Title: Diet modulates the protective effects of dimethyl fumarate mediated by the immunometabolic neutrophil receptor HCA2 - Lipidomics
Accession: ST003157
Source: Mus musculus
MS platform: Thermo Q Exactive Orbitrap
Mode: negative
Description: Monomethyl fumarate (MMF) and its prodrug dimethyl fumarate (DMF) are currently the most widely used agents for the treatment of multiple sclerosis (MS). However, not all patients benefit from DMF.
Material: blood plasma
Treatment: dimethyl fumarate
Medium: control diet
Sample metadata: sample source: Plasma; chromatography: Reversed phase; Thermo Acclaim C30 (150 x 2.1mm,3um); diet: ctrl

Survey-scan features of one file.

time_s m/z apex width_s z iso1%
2205 1282.7882 2.1e5 9 1 25
2205 384.9351 2.1e5 10 - -
2205 316.9475 2.0e5 10 - -
2205 867.8563 2.0e5 9 - -
2205 466.9381 1.9e5 10 - -
2205 935.8441 1.9e5 7 - -
2205 1105.8119 1.9e5 10 1 30
2205 826.8545 1.8e5 7 - -
2205 758.8668 1.8e5 9 - -
2205 1098.8050 1.8e5 10 - -
2205 765.8746 1.8e5 9 - -
2205 1139.8060 1.7e5 9 - -
2205 894.8420 1.6e5 9 - -
2205 1234.7767 1.6e5 10 - -
2205 1207.7927 1.6e5 10 - -
2205 799.8683 1.6e5 7 - -
2205 1044.8336 1.5e5 9 - -
2205 901.8496 1.5e5 9 - -
2205 1275.7781 1.4e5 9 - -
2205 1486.7476 1.4e5 9 - -
2205 731.8811 1.4e5 9 - -
2205 1166.7942 1.3e5 9 - -
2205 833.8618 1.3e5 10 - -
2205 616.9302 1.2e5 890 - -
2205 1472.7355 1.2e5 7 - -
2205 1377.7617 1.2e5 9 1 86
2205 888.8815 1.1e5 10 - -
2205 697.8869 1.1e5 9 - -
2205 1180.8087 1.1e5 10 - -
2205 1554.7362 1.0e5 7 - -
2205 976.8461 1.0e5 7 - -
2205 1092.8453 9.7e4 12 - -
2205 736.8296 9.1e4 13 - -
2205 963.3295 8.3e4 10 - -
2205 1228.8203 8.2e4 10 - -
2205 908.8591 7.0e4 9 - -
2205 848.8646 7.0e4 10 - -
2205 1608.7058 6.8e4 10 - -
2205 772.8825 6.4e4 12 - -
2205 537.7690 6.4e4 27 - -
2205 600.8540 6.2e4 10 - -
2205 604.8722 5.8e4 15 - -
2205 1296.7983 5.8e4 12 - -
2205 668.8419 4.9e4 10 - -
2205 804.8180 4.9e4 15 - -
2205 916.8544 4.5e4 15 - -
2205 398.9506 4.5e4 10 - -
2205 1256.7904 4.3e4 9 - -
2205 1052.8296 4.2e4 8 - -
2205 704.8958 4.2e4 14 - -
2205 808.8386 4.1e4 15 - -
2205 984.8404 4.0e4 16 - -
2205 818.8319 3.7e4 23 - -
2207 329.0304 4.1e5 5 - -
2207 383.9822 1.9e5 10 - -
2207 458.0013 1.7e5 12 1 30
2207 532.0199 1.0e5 13 - -
2207 766.8615 7.8e4 17 - -
2207 698.8741 7.2e4 17 - -
2207 560.9030 7.2e4 10 - -
2207 850.9029 5.7e4 12 - -
2207 690.9499 4.6e4 7 - -
2207 826.9248 4.3e4 8 - -
2209 694.8633 2.0e5 7 - -
2209 830.8388 1.8e5 7 - -
2209 762.8511 1.7e5 7 - -
2209 898.8267 1.6e5 7 - -
2209 558.8875 1.3e5 7 - -
2211 512.8006 7.6e4 12 - -
2211 630.8870 6.3e4 17 - -
2211 394.8911 4.9e4 7 - -
2211 606.0393 4.7e4 13 - -
2211 666.8423 4.2e4 7 - -
2211 598.8544 3.6e4 7 - -
2212 887.8978 5.7e4 8 - -
2213 955.8863 4.6e4 10 - -
2213 819.9100 4.1e4 11 - -
2213 1023.8741 4.1e4 10 - -
2215 547.9594 6.3e4 25 - -
2215 751.9222 4.7e4 14 - -
2215 615.9470 4.7e4 18 - -
2215 683.9349 4.3e4 16 - -
2216 500.7861 8.8e4 7 - -
2216 479.8036 5.2e4 12 - -
2216 718.8594 3.6e4 16 - -
2218 469.7826 1.9e5 8 - -
2218 483.7984 1.6e5 7 - -
2218 366.8701 1.0e5 10 - -
2218 497.8143 5.6e4 6 - -
2218 465.7882 5.4e4 6 - -
2218 674.7272 5.3e4 8 - -
2218 688.7429 4.0e4 8 - -
2225 469.7837 1.6e5 5 - -
2225 483.7996 1.5e5 5 - -
2225 465.7893 3.8e4 5 - -
